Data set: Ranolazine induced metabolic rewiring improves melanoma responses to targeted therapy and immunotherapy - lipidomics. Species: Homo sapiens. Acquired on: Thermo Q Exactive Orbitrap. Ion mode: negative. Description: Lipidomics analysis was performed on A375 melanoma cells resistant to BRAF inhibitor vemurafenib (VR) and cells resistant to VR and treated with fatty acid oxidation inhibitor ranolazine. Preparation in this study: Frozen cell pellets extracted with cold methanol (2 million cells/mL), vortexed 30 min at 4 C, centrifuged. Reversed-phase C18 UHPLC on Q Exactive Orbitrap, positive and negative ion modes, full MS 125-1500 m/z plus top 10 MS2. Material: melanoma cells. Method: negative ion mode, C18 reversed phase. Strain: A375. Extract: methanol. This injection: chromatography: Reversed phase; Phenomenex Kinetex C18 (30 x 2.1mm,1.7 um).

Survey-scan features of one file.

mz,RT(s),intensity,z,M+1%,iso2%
149.0710,124,1.4e4,-,-,-
517.2657,124,1.1e4,-,-,-
178.8582,124,1.1e4,-,-,-
221.0817,124,1.0e4,-,-,-
297.1711,124,1.0e4,-,-,-
481.3538,124,9.9e3,-,-,-
509.2887,125,6.7e4,-,-,-
425.2582,125,5.7e4,1,22,-
626.3472,125,2.6e4,-,-,-
201.8586,125,1.9e4,-,-,-
424.1780,125,1.7e4,-,-,-
415.2706,125,1.6e4,-,-,-
613.0329,125,1.3e4,-,-,-
152.0707,125,1.3e4,-,-,-
313.2025,125,1.2e4,-,-,-
365.2694,125,1.2e4,-,-,-
469.2836,125,3.0e4,-,-,-
513.3091,125,2.2e4,-,-,-
557.3349,125,2.0e4,-,-,-
449.3123,125,1.7e4,-,-,-
585.3068,125,1.4e4,-,-,-
421.2041,125,1.2e4,-,-,-
503.2867,125,1.0e4,-,-,-
531.2812,125,9.8e3,-,-,-
633.3076,125,1.6e4,-,-,-
455.2661,125,1.2e4,-,-,-
261.1346,125,1.2e4,-,-,-
127.0389,125,1.2e4,-,-,-
198.8640,125,1.0e4,-,-,-
541.3366,125,1.0e4,-,-,-
144.0656,125,1.0e4,-,-,-
249.1861,126,5.5e4,-,-,-
321.2202,126,3.0e4,-,-,-
281.1748,126,1.2e4,-,-,-
449.3277,126,1.1e4,-,-,-
168.0658,126,9.6e3,-,-,-
158.0814,126,9.1e3,-,-,-
524.2786,126,1.2e5,1,28,-
165.0400,126,1.2e5,-,-,-
578.3469,126,5.7e4,1,30,-
435.2506,126,2.6e4,-,-,-
1395.7505,126,2.4e4,3,216,-
314.2423,126,1.5e4,-,-,-
453.3226,126,1.2e4,-,-,-
371.2443,126,1.2e4,-,-,-
342.2734,126,9.6e3,-,-,-
401.3023,126,8.8e3,-,-,-
149.0086,127,7.6e4,-,-,-
524.3361,127,4.3e4,-,-,-
441.3227,127,2.0e4,-,-,-
373.2963,127,1.3e4,-,-,-
497.3490,127,1.2e4,-,-,-
137.0597,127,1.2e4,-,-,-
473.2757,127,1.6e4,-,-,-
419.3026,127,1.4e4,-,-,-
517.2658,127,9.6e3,-,-,-
417.2863,128,4.1e4,-,-,-
371.2805,128,3.7e4,-,-,-
351.2218,128,3.4e4,-,-,-
551.3004,128,1.5e4,-,-,-
525.3411,128,1.2e4,-,-,-
178.8581,128,1.1e4,-,-,-
143.9904,128,1.1e4,-,-,-
476.2785,128,3.6e4,-,-,-
237.1860,128,1.3e4,-,-,-
566.3469,129,2.8e4,-,-,-
628.3626,129,2.4e4,-,-,-
526.2940,129,1.5e5,1,30,-
429.2861,129,4.2e4,-,-,-
300.2627,129,3.5e4,-,-,-
343.2491,129,1.4e4,-,-,-
321.2108,130,7.4e4,-,-,-
329.1973,130,2.0e4,-,-,-
177.8593,130,9.7e3,-,-,-
355.0894,130,3.8e4,-,-,-
422.2684,130,2.0e4,-,-,-
464.2784,130,1.7e4,-,-,-
353.2161,131,2.2e4,-,-,-
467.3383,131,1.7e4,-,-,-
266.1516,131,1.4e4,-,-,-
339.1825,131,1.3e4,-,-,-
219.9773,131,1.2e4,-,-,-
163.0756,131,1.0e4,-,-,-
415.3069,131,1.0e4,-,-,-
503.2498,131,1.0e4,-,-,-
457.3659,131,3.5e4,-,-,-
379.2471,131,2.9e4,-,-,-
439.2733,131,2.4e4,-,-,-
483.2987,131,1.8e4,-,-,-
311.2958,131,1.4e4,-,-,-
399.3118,131,9.1e3,-,-,-
244.8972,132,1.7e5,-,-,-
313.2752,132,5.7e4,-,-,-
729.3839,132,3.3e4,-,-,-
502.2948,132,2.4e4,-,-,-
372.1608,132,2.3e4,-,-,-
361.2236,132,1.3e4,-,-,-
253.1082,132,1.3e4,-,-,-
169.0498,132,1.3e4,-,-,-
179.6175,132,1.3e4,-,-,-
164.0708,132,1.2e4,-,-,-
431.1926,132,1.2e4,-,-,-
540.3314,132,2.3e4,-,-,-
604.3624,132,1.6e4,-,-,-
275.2018,132,1.4e4,-,-,-
303.2333,132,1.2e4,-,-,-
480.3102,132,5.2e4,1,31,-
235.9784,132,3.7e4,-,-,-
246.8951,132,1.0e4,-,-,-
316.9792,132,9.1e3,-,-,-
359.2443,133,8.8e4,-,-,-
308.0077,133,1.2e4,-,-,-
390.2690,133,2.6e4,-,-,-
664.4200,133,2.0e4,-,-,-
313.2025,133,1.5e4,-,-,-
451.3432,133,1.4e4,-,-,-
355.2129,133,1.1e4,-,-,-
285.0984,133,1.1e4,-,-,-
637.3966,134,5.3e4,1,37,-
340.2939,134,3.6e4,-,-,-
450.2721,134,2.2e4,-,-,-
557.2768,134,2.1e4,-,-,-
370.3053,134,1.7e4,-,-,-
483.4060,134,1.7e4,-,-,-
373.2600,134,1.5e4,-,-,-
237.1860,134,1.1e4,-,-,-
452.2788,134,1.2e5,1,23,-
219.1752,134,6.7e4,-,-,-
687.4123,134,3.3e4,-,-,-
397.2962,134,2.0e4,-,-,-
356.2894,134,1.1e4,-,-,-
453.3951,134,1.1e4,-,-,-
345.2286,135,1.2e5,1,22,-
309.2438,135,1.5e4,-,-,-
477.2704,135,1.4e4,-,-,-
365.2373,135,1.3e4,-,-,-
325.2018,135,1.2e4,-,-,-
242.1841,135,1.0e4,-,-,-
617.3130,135,1.9e4,-,-,-
750.4085,135,1.3e4,-,-,-
506.3248,135,3.2e4,-,-,-
520.3860,135,2.2e4,-,-,-
259.9518,135,1.8e4,-,-,-
571.3496,135,1.4e4,-,-,-
411.2392,135,1.2e4,-,-,-
443.2656,135,1.2e4,-,-,-
618.3162,136,1.2e4,-,-,-
357.2650,136,1.1e4,-,-,-
435.2746,137,2.5e4,-,-,-
510.3204,137,2.2e4,-,-,-
437.2671,137,2.0e4,-,-,-
321.2437,137,1.7e4,-,-,-
487.2552,137,1.7e4,-,-,-
492.3463,137,1.6e4,-,-,-
433.2081,137,1.5e4,-,-,-
375.2392,137,1.2e4,-,-,-
299.2593,137,1.6e5,-,-,-
251.2017,137,1.5e5,1,16,-
299.2019,137,3.3e4,-,-,-
136.0757,137,3.0e4,-,-,-
431.1931,137,1.6e4,-,-,-
385.2964,137,1.6e4,-,-,-
186.1210,137,1.3e4,-,-,-
343.2491,137,1.3e4,-,-,-
127.0389,137,1.2e4,-,-,-
538.3519,137,1.1e5,1,37,-
219.8750,137,4.0e4,-,-,-
167.0705,137,2.5e4,-,-,-
469.3902,137,2.4e4,-,-,-
193.0865,137,1.5e4,-,-,-
153.0547,137,1.5e4,-,-,-
325.1662,137,1.4e4,-,-,-
159.9383,137,1.2e4,-,-,-
489.2343,137,1.1e4,-,-,-
347.2442,138,1.3e5,1,17,-
427.1602,138,8.4e4,1,26,-
528.3101,138,8.1e4,1,29,-
129.0909,138,5.9e4,-,-,-
401.1640,138,5.3e4,-,-,-
337.2154,138,4.2e4,-,-,-
385.2236,138,1.8e4,-,-,-
426.1637,138,1.7e4,-,-,-
381.3015,138,1.7e4,-,-,-
297.1713,138,1.6e4,-,-,-
403.2343,138,1.5e4,-,-,-
373.1506,138,1.3e4,-,-,-
405.2135,138,1.3e4,-,-,-
283.1665,138,1.3e4,-,-,-
285.0983,138,1.3e4,-,-,-
160.9786,138,1.2e4,-,-,-
540.3678,139,9.3e4,1,31,-
297.2073,139,1.4e4,-,-,-
143.9904,139,1.4e4,-,-,-
449.2398,139,1.3e4,-,-,-
443.3019,139,5.7e4,1,29,-
568.3627,139,4.2e4,1,36,-
740.4726,139,2.8e4,-,-,-
461.3495,139,2.1e4,-,-,-
585.3645,139,1.9e4,-,-,-
281.1396,139,1.9e4,-,-,-
